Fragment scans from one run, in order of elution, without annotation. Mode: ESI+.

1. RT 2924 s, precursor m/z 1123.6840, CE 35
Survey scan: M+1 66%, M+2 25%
| m/z | rel. int. |
|---|---|
| 994.570 | 7 |
| 1065.613 | 100 |
| 1066.642 | 4 |
| 1105.645 | 24 |

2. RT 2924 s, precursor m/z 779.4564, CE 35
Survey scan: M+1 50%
| m/z | rel. int. |
|---|---|
| 501.247 | 100 |
| 519.290 | 44 |

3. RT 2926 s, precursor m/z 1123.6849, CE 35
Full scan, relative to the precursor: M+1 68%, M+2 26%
| m/z | rel. int. |
|---|---|
| 994.601 | 7 |
| 1065.613 | 100 |
| 1105.661 | 24 |

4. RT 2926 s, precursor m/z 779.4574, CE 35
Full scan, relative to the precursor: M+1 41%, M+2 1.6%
| m/z | rel. int. |
|---|---|
| 501.247 | 100 |
| 519.291 | 41 |

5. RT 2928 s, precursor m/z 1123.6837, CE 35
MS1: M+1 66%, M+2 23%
| m/z | rel. int. |
|---|---|
| 994.577 | 7 |
| 1065.608 | 100 |
| 1066.634 | 5 |
| 1095.636 | 4 |
| 1105.647 | 25 |

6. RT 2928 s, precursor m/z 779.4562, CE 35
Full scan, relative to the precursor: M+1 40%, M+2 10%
| m/z | rel. int. |
|---|---|
| 501.241 | 100 |
| 519.319 | 44 |

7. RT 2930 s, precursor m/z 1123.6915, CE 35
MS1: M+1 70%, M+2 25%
| m/z | rel. int. |
|---|---|
| 994.608 | 8 |
| 1037.627 | 4 |
| 1065.598 | 100 |
| 1066.643 | 4 |
| 1105.655 | 25 |

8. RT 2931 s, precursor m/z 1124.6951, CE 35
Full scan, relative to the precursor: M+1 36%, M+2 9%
| m/z | rel. int. |
|---|---|
| 994.642 | 7 |
| 995.662 | 7 |
| 1038.759 | 5 |
| 1065.665 | 98 |
| 1066.634 | 100 |
| 1105.697 | 23 |
| 1106.666 | 26 |

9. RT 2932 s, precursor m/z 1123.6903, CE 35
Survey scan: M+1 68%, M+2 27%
| m/z | rel. int. |
|---|---|
| 994.568 | 7 |
| 1065.620 | 100 |
| 1066.597 | 4 |
| 1105.682 | 24 |

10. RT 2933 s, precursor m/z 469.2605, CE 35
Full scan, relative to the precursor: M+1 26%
| m/z | rel. int. |
|---|---|
| 193.104 | 8 |
| 195.015 | 100 |
| 201.194 | 10 |
| 219.135 | 23 |
| 227.272 | 4 |
| 231.116 | 6 |
| 251.071 | 64 |
| 287.282 | 12 |
| 317.086 | 6 |
| 335.242 | 4 |
| 451.244 | 13 |

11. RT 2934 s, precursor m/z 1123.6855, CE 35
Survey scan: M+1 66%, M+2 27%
| m/z | rel. int. |
|---|---|
| 994.613 | 8 |
| 1037.635 | 4 |
| 1065.615 | 100 |
| 1105.629 | 24 |

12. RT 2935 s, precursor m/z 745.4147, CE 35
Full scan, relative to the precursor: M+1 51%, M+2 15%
| m/z | rel. int. |
|---|---|
| 467.237 | 51 |
| 519.321 | 100 |

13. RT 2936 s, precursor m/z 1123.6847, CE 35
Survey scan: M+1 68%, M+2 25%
| m/z | rel. int. |
|---|---|
| 994.622 | 7 |
| 1037.654 | 4 |
| 1065.610 | 100 |
| 1105.652 | 24 |

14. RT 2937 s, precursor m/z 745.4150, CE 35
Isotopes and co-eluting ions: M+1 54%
| m/z | rel. int. |
|---|---|
| 467.212 | 59 |
| 519.322 | 100 |

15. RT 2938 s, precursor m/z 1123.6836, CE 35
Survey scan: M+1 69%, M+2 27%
| m/z | rel. int. |
|---|---|
| 994.585 | 7 |
| 1065.625 | 100 |
| 1105.630 | 24 |

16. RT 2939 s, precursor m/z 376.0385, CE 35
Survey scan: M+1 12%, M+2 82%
| m/z | rel. int. |
|---|---|
| 307.986 | 100 |

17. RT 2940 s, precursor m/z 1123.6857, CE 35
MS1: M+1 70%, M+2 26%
| m/z | rel. int. |
|---|---|
| 994.611 | 7 |
| 1065.641 | 100 |
| 1105.626 | 25 |

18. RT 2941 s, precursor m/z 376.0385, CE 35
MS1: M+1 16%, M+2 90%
| m/z | rel. int. |
|---|---|
| 307.992 | 100 |

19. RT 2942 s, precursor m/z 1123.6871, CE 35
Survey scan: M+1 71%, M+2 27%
| m/z | rel. int. |
|---|---|
| 994.660 | 7 |
| 1037.665 | 4 |
| 1065.610 | 100 |
| 1105.649 | 24 |

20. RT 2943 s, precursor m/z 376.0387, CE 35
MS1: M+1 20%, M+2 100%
| m/z | rel. int. |
|---|---|
| 307.960 | 100 |

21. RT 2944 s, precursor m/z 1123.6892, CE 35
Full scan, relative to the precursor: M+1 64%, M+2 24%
| m/z | rel. int. |
|---|---|
| 994.604 | 8 |
| 1037.615 | 5 |
| 1065.635 | 100 |
| 1066.688 | 5 |
| 1095.628 | 4 |
| 1105.646 | 26 |

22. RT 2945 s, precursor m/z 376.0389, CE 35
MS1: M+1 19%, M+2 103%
| m/z | rel. int. |
|---|---|
| 307.974 | 100 |

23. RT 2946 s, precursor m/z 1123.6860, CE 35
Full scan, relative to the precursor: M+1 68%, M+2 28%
| m/z | rel. int. |
|---|---|
| 994.608 | 7 |
| 1065.637 | 100 |
| 1105.634 | 24 |

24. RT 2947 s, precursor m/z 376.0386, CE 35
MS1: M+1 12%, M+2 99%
| m/z | rel. int. |
|---|---|
| 307.978 | 100 |

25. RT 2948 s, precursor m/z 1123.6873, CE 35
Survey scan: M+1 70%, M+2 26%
| m/z | rel. int. |
|---|---|
| 994.617 | 8 |
| 1065.636 | 100 |
| 1105.682 | 24 |

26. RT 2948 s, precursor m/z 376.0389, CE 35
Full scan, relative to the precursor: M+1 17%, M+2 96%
| m/z | rel. int. |
|---|---|
| 308.006 | 100 |

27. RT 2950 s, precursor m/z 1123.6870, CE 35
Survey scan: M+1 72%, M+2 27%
| m/z | rel. int. |
|---|---|
| 994.589 | 7 |
| 1037.626 | 4 |
| 1065.616 | 100 |
| 1066.616 | 5 |
| 1105.647 | 25 |

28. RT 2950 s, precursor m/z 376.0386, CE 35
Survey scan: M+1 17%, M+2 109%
| m/z | rel. int. |
|---|---|
| 307.969 | 100 |

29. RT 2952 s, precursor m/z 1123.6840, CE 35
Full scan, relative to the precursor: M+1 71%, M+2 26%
| m/z | rel. int. |
|---|---|
| 994.580 | 7 |
| 1037.641 | 4 |
| 1065.583 | 100 |
| 1105.648 | 25 |

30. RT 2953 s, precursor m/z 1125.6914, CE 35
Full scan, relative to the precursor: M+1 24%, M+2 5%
| m/z | rel. int. |
|---|---|
| 995.559 | 7 |
| 1066.607 | 100 |
| 1067.634 | 56 |
| 1106.681 | 22 |
| 1107.663 | 15 |

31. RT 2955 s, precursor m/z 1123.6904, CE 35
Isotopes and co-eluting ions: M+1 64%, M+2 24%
| m/z | rel. int. |
|---|---|
| 994.546 | 8 |
| 1037.571 | 4 |
| 1065.629 | 100 |
| 1066.615 | 5 |
| 1105.636 | 25 |

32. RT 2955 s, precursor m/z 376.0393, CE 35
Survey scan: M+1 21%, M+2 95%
| m/z | rel. int. |
|---|---|
| 307.960 | 100 |

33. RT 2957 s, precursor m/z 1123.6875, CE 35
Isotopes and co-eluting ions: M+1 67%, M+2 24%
| m/z | rel. int. |
|---|---|
| 994.589 | 7 |
| 1037.648 | 4 |
| 1065.649 | 100 |
| 1105.646 | 24 |

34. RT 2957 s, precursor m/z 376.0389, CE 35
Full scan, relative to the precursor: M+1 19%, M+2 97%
| m/z | rel. int. |
|---|---|
| 307.973 | 100 |

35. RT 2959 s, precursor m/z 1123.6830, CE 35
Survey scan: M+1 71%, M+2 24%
| m/z | rel. int. |
|---|---|
| 994.532 | 8 |
| 1065.580 | 100 |
| 1105.672 | 25 |

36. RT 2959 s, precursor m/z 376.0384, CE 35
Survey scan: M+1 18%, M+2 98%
| m/z | rel. int. |
|---|---|
| 307.989 | 100 |

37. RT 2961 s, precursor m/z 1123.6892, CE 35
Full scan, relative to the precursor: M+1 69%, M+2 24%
| m/z | rel. int. |
|---|---|
| 994.573 | 7 |
| 1065.595 | 100 |
| 1095.650 | 4 |
| 1105.646 | 24 |

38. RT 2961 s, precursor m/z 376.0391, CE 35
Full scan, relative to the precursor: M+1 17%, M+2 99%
| m/z | rel. int. |
|---|---|
| 307.955 | 100 |

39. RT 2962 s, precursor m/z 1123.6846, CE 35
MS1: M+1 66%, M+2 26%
| m/z | rel. int. |
|---|---|
| 994.608 | 7 |
| 1037.639 | 4 |
| 1065.606 | 100 |
| 1066.640 | 4 |
| 1105.646 | 27 |

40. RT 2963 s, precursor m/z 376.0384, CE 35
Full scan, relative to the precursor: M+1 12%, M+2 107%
| m/z | rel. int. |
|---|---|
| 307.961 | 100 |

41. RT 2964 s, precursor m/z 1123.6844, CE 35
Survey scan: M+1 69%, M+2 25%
| m/z | rel. int. |
|---|---|
| 994.580 | 7 |
| 1037.622 | 4 |
| 1065.597 | 100 |
| 1105.678 | 24 |

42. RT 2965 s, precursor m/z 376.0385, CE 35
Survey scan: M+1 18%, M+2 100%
| m/z | rel. int. |
|---|---|
| 307.982 | 100 |

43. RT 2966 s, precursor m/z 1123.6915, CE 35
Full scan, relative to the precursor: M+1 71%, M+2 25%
| m/z | rel. int. |
|---|---|
| 994.666 | 8 |
| 1037.634 | 4 |
| 1065.619 | 100 |
| 1066.619 | 4 |
| 1105.662 | 24 |

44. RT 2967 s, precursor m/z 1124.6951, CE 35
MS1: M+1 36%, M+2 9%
| m/z | rel. int. |
|---|---|
| 994.601 | 6 |
| 995.598 | 7 |
| 1065.651 | 85 |
| 1066.645 | 100 |
| 1105.686 | 20 |
| 1106.663 | 25 |

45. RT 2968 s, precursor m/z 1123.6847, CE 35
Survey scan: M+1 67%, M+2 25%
| m/z | rel. int. |
|---|---|
| 994.611 | 7 |
| 1065.641 | 100 |
| 1105.658 | 24 |

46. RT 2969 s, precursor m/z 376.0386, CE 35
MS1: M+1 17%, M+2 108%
| m/z | rel. int. |
|---|---|
| 308.006 | 100 |

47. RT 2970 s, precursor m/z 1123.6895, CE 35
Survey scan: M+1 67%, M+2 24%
| m/z | rel. int. |
|---|---|
| 994.569 | 7 |
| 1037.615 | 4 |
| 1065.592 | 100 |
| 1105.667 | 26 |

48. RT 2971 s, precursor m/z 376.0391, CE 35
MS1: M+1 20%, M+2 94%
| m/z | rel. int. |
|---|---|
| 307.977 | 100 |

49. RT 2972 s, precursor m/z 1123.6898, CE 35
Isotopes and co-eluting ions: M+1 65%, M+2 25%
| m/z | rel. int. |
|---|---|
| 994.576 | 7 |
| 1065.637 | 100 |
| 1066.609 | 4 |
| 1105.660 | 25 |

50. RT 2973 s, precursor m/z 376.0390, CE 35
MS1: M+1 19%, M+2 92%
| m/z | rel. int. |
|---|---|
| 307.963 | 100 |

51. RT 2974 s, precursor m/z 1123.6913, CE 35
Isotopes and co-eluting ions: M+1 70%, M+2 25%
| m/z | rel. int. |
|---|---|
| 994.605 | 8 |
| 1037.625 | 4 |
| 1065.641 | 100 |
| 1066.681 | 5 |
| 1105.625 | 24 |

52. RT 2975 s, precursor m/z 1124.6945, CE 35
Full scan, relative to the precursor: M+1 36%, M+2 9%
| m/z | rel. int. |
|---|---|
| 994.599 | 5 |
| 995.625 | 7 |
| 1065.652 | 67 |
| 1066.618 | 100 |
| 1105.644 | 15 |
| 1106.659 | 27 |

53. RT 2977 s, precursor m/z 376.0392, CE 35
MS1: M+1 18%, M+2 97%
| m/z | rel. int. |
|---|---|
| 307.982 | 100 |

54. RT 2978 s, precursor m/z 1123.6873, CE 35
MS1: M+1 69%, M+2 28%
| m/z | rel. int. |
|---|---|
| 994.602 | 7 |
| 1065.600 | 100 |
| 1105.669 | 25 |

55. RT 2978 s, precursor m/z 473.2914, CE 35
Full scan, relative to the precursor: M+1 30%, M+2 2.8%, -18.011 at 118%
| m/z | rel. int. |
|---|---|
| 205.128 | 6 |
| 233.201 | 5 |
| 251.062 | 50 |
| 455.192 | 100 |

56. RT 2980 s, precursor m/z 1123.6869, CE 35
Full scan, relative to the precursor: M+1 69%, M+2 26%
| m/z | rel. int. |
|---|---|
| 994.569 | 7 |
| 1065.632 | 100 |
| 1105.626 | 25 |

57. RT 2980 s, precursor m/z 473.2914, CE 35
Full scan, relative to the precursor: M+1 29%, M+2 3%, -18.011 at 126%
| m/z | rel. int. |
|---|---|
| 205.175 | 6 |
| 233.080 | 5 |
| 251.127 | 49 |
| 455.196 | 100 |

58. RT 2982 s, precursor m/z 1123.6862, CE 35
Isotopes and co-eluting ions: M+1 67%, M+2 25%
| m/z | rel. int. |
|---|---|
| 994.586 | 7 |
| 1037.638 | 4 |
| 1065.615 | 100 |
| 1105.660 | 23 |

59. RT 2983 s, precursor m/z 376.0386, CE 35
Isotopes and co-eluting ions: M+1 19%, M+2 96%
| m/z | rel. int. |
|---|---|
| 307.991 | 100 |

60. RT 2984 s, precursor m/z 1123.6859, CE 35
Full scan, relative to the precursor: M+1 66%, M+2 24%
| m/z | rel. int. |
|---|---|
| 994.570 | 8 |
| 1065.608 | 100 |
| 1105.620 | 25 |

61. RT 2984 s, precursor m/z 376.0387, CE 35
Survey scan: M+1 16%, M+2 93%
| m/z | rel. int. |
|---|---|
| 307.971 | 100 |

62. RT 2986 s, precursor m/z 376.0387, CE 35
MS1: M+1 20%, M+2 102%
| m/z | rel. int. |
|---|---|
| 307.981 | 100 |

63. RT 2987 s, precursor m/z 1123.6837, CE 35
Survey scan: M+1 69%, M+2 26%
| m/z | rel. int. |
|---|---|
| 994.580 | 8 |
| 1037.577 | 4 |
| 1065.640 | 100 |
| 1066.696 | 4 |
| 1105.644 | 24 |

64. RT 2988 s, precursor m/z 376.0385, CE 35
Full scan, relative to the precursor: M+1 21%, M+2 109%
| m/z | rel. int. |
|---|---|
| 307.970 | 100 |

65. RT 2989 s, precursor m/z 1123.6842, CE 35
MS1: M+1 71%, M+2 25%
| m/z | rel. int. |
|---|---|
| 994.600 | 8 |
| 1065.585 | 100 |
| 1066.565 | 4 |
| 1105.638 | 25 |

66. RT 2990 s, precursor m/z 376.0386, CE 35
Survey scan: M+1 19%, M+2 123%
| m/z | rel. int. |
|---|---|
| 307.954 | 100 |

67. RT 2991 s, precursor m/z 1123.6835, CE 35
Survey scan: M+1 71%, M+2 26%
| m/z | rel. int. |
|---|---|
| 994.558 | 7 |
| 1065.613 | 100 |
| 1105.631 | 25 |

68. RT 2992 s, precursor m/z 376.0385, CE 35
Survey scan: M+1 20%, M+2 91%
| m/z | rel. int. |
|---|---|
| 307.977 | 100 |

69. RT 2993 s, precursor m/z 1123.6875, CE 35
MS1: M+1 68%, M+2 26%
| m/z | rel. int. |
|---|---|
| 994.622 | 7 |
| 1065.636 | 100 |
| 1066.685 | 4 |
| 1105.642 | 24 |

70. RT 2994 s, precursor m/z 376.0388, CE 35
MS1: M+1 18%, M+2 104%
| m/z | rel. int. |
|---|---|
| 307.983 | 100 |

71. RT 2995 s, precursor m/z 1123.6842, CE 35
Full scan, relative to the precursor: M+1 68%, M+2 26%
| m/z | rel. int. |
|---|---|
| 994.596 | 8 |
| 1037.591 | 4 |
| 1065.655 | 100 |
| 1105.631 | 25 |

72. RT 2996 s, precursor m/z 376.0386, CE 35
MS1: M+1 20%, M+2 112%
| m/z | rel. int. |
|---|---|
| 307.992 | 100 |

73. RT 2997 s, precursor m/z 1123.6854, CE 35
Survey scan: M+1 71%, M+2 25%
| m/z | rel. int. |
|---|---|
| 994.602 | 7 |
| 1037.588 | 4 |
| 1065.646 | 100 |
| 1105.660 | 25 |

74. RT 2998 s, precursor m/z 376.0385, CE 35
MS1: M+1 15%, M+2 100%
| m/z | rel. int. |
|---|---|
| 307.958 | 100 |

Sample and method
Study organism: Eucalyptus camaldulensis
Mass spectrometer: LTQ-FT (Thermo Fisher Scientific)
Sample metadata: tissue: leaf; organism: Eucalyptus camaldulensis; isolate: KDRI2022_SE32_EC0001
Dataset: Eucalyptus camaldulensis leaf metabolite analysis
Accession: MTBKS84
